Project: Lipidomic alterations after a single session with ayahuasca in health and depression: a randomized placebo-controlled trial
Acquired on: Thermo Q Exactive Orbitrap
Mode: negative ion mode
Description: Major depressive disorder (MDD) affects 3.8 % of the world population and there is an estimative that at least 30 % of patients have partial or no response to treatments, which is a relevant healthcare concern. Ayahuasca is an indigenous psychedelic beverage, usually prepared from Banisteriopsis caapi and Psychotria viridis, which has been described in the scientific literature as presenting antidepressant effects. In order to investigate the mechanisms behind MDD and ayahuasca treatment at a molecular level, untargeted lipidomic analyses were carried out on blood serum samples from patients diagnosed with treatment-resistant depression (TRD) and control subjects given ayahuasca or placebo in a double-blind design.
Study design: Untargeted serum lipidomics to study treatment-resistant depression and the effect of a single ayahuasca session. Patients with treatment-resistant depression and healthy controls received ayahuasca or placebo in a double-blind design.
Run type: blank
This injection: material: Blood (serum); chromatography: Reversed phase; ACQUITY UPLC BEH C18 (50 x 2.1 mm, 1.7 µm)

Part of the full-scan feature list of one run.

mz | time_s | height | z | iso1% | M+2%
313.899 | 149 | 6.2e4 | - | - | -
141.012 | 150 | 3.3e5 | - | - | -
467.312 | 150 | 1.7e5 | - | - | -
147.013 | 150 | 9.1e4 | - | - | -
401.218 | 150 | 7.5e4 | - | - | -
366.886 | 151 | 4.1e5 | - | - | -
376.944 | 151 | 7.8e4 | - | - | -
301.166 | 151 | 6.8e4 | - | - | -
327.181 | 151 | 6.2e4 | - | - | -
126.987 | 151 | 6.1e4 | - | - | -
299.150 | 152 | 7.3e4 | - | - | -
478.934 | 152 | 6.8e4 | - | - | -
140.972 | 152 | 1.7e5 | - | - | -
146.974 | 152 | 1.0e5 | - | - | -
114.936 | 152 | 9.8e4 | - | - | -
146.918 | 153 | 8.8e4 | - | - | -
141.027 | 154 | 7.4e4 | - | - | -
217.086 | 154 | 6.3e4 | - | - | -
274.880 | 155 | 9.6e4 | - | - | -
227.129 | 155 | 8.2e4 | - | - | -
229.144 | 155 | 7.5e4 | - | - | -
225.113 | 155 | 6.3e4 | - | - | -
216.918 | 155 | 1.2e5 | - | - | -
141.012 | 156 | 3.3e5 | - | - | -
367.886 | 156 | 7.9e4 | - | - | -
345.155 | 156 | 6.7e4 | - | - | -
147.947 | 156 | 6.3e4 | - | - | -
125.900 | 157 | 2.0e5 | - | - | -
146.960 | 157 | 1.9e5 | - | - | -
550.769 | 157 | 1.0e5 | - | - | -
543.284 | 157 | 9.5e4 | - | - | -
265.148 | 157 | 8.2e4 | - | - | -
418.967 | 157 | 7.2e4 | - | - | -
131.061 | 157 | 6.9e4 | - | - | -
318.037 | 157 | 6.8e4 | - | - | -
169.123 | 157 | 6.6e4 | - | - | -
381.032 | 157 | 6.5e4 | - | - | -
153.092 | 157 | 6.4e4 | - | - | -
141.061 | 157 | 1.7e5 | - | - | -
424.856 | 157 | 1.3e5 | - | - | -
216.988 | 157 | 1.2e5 | - | - | -
373.187 | 157 | 8.3e4 | - | - | -
478.934 | 157 | 6.7e4 | - | - | -
217.088 | 158 | 1.5e5 | - | - | -
147.970 | 158 | 9.4e4 | - | - | -
442.906 | 158 | 7.0e4 | - | - | -
212.835 | 158 | 6.7e4 | - | - | -
350.861 | 159 | 1.0e5 | - | - | -
389.291 | 159 | 7.3e4 | - | - | -
163.896 | 159 | 6.7e4 | - | - | -
141.028 | 159 | 6.6e4 | - | - | -
376.944 | 159 | 6.3e4 | - | - | -
216.984 | 160 | 7.6e4 | - | - | -
123.056 | 160 | 6.9e4 | - | - | -
408.870 | 160 | 1.5e5 | - | - | -
117.929 | 160 | 1.0e5 | - | - | -
214.969 | 160 | 8.5e4 | - | - | -
155.009 | 160 | 7.4e4 | - | - | -
271.119 | 160 | 7.3e4 | - | - | -
375.166 | 160 | 6.5e4 | - | - | -
358.951 | 161 | 7.9e4 | - | - | -
376.891 | 162 | 8.2e4 | - | - | -
227.093 | 162 | 6.2e4 | - | - | -
355.011 | 163 | 9.0e4 | - | - | -
116.080 | 163 | 9.0e4 | - | - | -
452.294 | 163 | 7.7e4 | - | - | -
267.233 | 163 | 7.4e4 | - | - | -
412.895 | 163 | 1.5e5 | - | - | -
216.916 | 163 | 1.1e5 | - | - | -
428.915 | 163 | 9.7e4 | - | - | -
155.108 | 164 | 9.8e4 | - | - | -
146.960 | 165 | 1.9e5 | - | - | -
241.181 | 165 | 8.6e4 | - | - | -
167.071 | 165 | 7.5e4 | - | - | -
351.221 | 165 | 7.0e4 | - | - | -
208.929 | 165 | 6.2e4 | - | - | -
286.951 | 166 | 1.5e5 | - | - | -
274.962 | 166 | 1.0e5 | - | - | -
169.017 | 166 | 7.5e4 | - | - | -
280.236 | 166 | 6.9e4 | - | - | -
215.165 | 166 | 6.2e4 | - | - | -
289.909 | 168 | 2.2e5 | - | - | -
217.089 | 168 | 1.7e5 | - | - | -
217.017 | 168 | 1.6e5 | - | - | -
194.928 | 168 | 1.2e5 | - | - | -
276.931 | 168 | 1.1e5 | - | - | -
238.996 | 168 | 9.2e4 | - | - | -
340.203 | 168 | 8.2e4 | - | - | -
315.916 | 168 | 7.4e4 | - | - | -
197.118 | 168 | 6.2e4 | - | - | -
256.946 | 168 | 3.4e5 | - | - | -
188.010 | 168 | 1.3e5 | - | - | -
178.978 | 168 | 1.1e5 | - | - | -
175.097 | 168 | 9.9e4 | - | - | -
468.837 | 168 | 8.9e4 | - | - | -
268.942 | 168 | 8.3e4 | - | - | -
235.921 | 168 | 7.3e4 | - | - | -
269.013 | 169 | 2.1e5 | - | - | -
532.981 | 169 | 2.0e5 | - | - | -
442.980 | 169 | 1.4e5 | - | - | -
114.936 | 169 | 1.2e5 | - | - | -
188.005 | 169 | 1.2e5 | - | - | -
568.948 | 169 | 1.0e5 | - | - | -
188.972 | 169 | 8.9e4 | - | - | -
159.015 | 169 | 8.1e4 | - | - | -
309.032 | 169 | 7.8e4 | - | - | -
255.949 | 170 | 3.8e5 | - | - | -
216.993 | 170 | 3.8e5 | - | - | -
360.977 | 170 | 3.1e5 | - | - | -
203.983 | 170 | 2.8e5 | - | - | -
379.004 | 170 | 2.7e5 | - | - | -
314.916 | 170 | 2.4e5 | - | - | -
330.893 | 170 | 2.3e5 | - | - | -
365.031 | 170 | 2.1e5 | - | - | -
400.998 | 170 | 2.1e5 | - | - | -
125.900 | 170 | 1.9e5 | - | - | -
517.004 | 170 | 1.9e5 | - | - | -
216.989 | 170 | 1.8e5 | - | - | -
614.984 | 170 | 1.6e5 | - | - | -
302.999 | 170 | 1.5e5 | - | - | -
378.985 | 170 | 1.4e5 | - | - | -
392.893 | 170 | 1.3e5 | - | - | -
258.916 | 170 | 1.1e5 | - | - | -
490.873 | 170 | 1.1e5 | - | - | -
470.885 | 170 | 1.0e5 | - | - | -
319.996 | 170 | 9.4e4 | - | - | -
434.932 | 170 | 9.2e4 | - | - | -
395.983 | 170 | 8.4e4 | - | - | -
142.012 | 170 | 8.0e4 | - | - | -
337.952 | 170 | 7.8e4 | - | - | -
817.580 | 170 | 7.1e4 | - | - | -
156.952 | 170 | 6.8e4 | - | - | -
184.010 | 170 | 6.4e4 | - | - | -
217.014 | 171 | 4.1e5 | - | - | -
343.037 | 171 | 3.2e5 | 1 | 33 | 27
441.018 | 171 | 3.2e5 | - | - | -
344.999 | 171 | 2.5e5 | - | - | -
176.981 | 171 | 2.0e5 | - | - | -
538.998 | 171 | 2.0e5 | - | - | -
189.007 | 171 | 1.5e5 | - | - | -
414.873 | 171 | 1.1e5 | - | - | -
143.035 | 171 | 1.1e5 | - | - | -
131.061 | 171 | 9.9e4 | - | - | -
267.233 | 171 | 9.8e4 | - | - | -
477.986 | 171 | 8.6e4 | - | - | -
501.026 | 171 | 8.2e4 | - | - | -
467.286 | 171 | 7.5e4 | - | - | -
224.993 | 171 | 1.6e5 | - | - | -
222.977 | 171 | 1.3e5 | - | - | -
157.036 | 171 | 1.1e5 | - | - | -
599.007 | 171 | 1.1e5 | - | - | -
206.980 | 171 | 9.4e4 | - | - | -
418.954 | 171 | 9.2e4 | - | - | -
394.981 | 172 | 3.6e5 | - | - | -
380.005 | 172 | 1.0e5 | - | - | -
116.080 | 172 | 8.8e4 | - | - | -
426.853 | 172 | 7.3e4 | - | - | -
253.144 | 172 | 7.0e4 | - | - | -
387.203 | 172 | 6.7e4 | - | - | -
476.984 | 173 | 3.2e5 | - | - | -
174.992 | 173 | 2.6e5 | - | - | -
216.916 | 173 | 1.6e5 | - | - | -
186.114 | 173 | 1.0e5 | - | - | -
442.020 | 173 | 9.1e4 | - | - | -
241.145 | 173 | 9.0e4 | - | - | -
318.995 | 174 | 3.2e5 | - | - | -
236.953 | 174 | 2.6e5 | - | - | -
336.952 | 174 | 1.6e5 | - | - | -
210.938 | 174 | 7.1e4 | - | - | -
316.912 | 174 | 7.0e4 | - | - | -
345.155 | 174 | 6.4e4 | - | - | -
357.975 | 174 | 6.4e4 | - | - | -
217.012 | 174 | 2.3e5 | - | - | -
330.947 | 174 | 2.1e5 | - | - | -
390.914 | 174 | 2.1e5 | - | - | -
264.946 | 174 | 2.0e5 | - | - | -
203.991 | 174 | 1.8e5 | - | - | -
385.970 | 174 | 1.6e5 | - | - | -
452.873 | 174 | 9.5e4 | - | - | -
141.011 | 175 | 3.1e5 | - | - | -
146.960 | 175 | 1.9e5 | - | - | -
217.017 | 175 | 1.7e5 | - | - | -
470.280 | 175 | 1.6e5 | - | - | -
216.920 | 175 | 1.3e5 | - | - | -
457.999 | 175 | 1.1e5 | - | - | -
334.993 | 175 | 6.4e4 | - | - | -
217.086 | 176 | 1.3e5 | - | - | -
230.935 | 176 | 1.1e5 | - | - | -
259.119 | 176 | 8.2e4 | - | - | -
401.999 | 176 | 8.1e4 | - | - | -
427.002 | 176 | 7.3e4 | - | - | -
172.106 | 176 | 6.7e4 | - | - | -
125.900 | 177 | 1.7e5 | - | - | -
221.999 | 177 | 1.1e5 | - | - | -
523.021 | 177 | 8.2e4 | - | - | -
471.883 | 177 | 7.2e4 | - | - | -
238.996 | 177 | 6.3e4 | - | - | -
469.885 | 177 | 3.8e5 | - | - | -
364.928 | 177 | 1.5e5 | - | - | -
219.999 | 177 | 1.2e5 | - | - | -
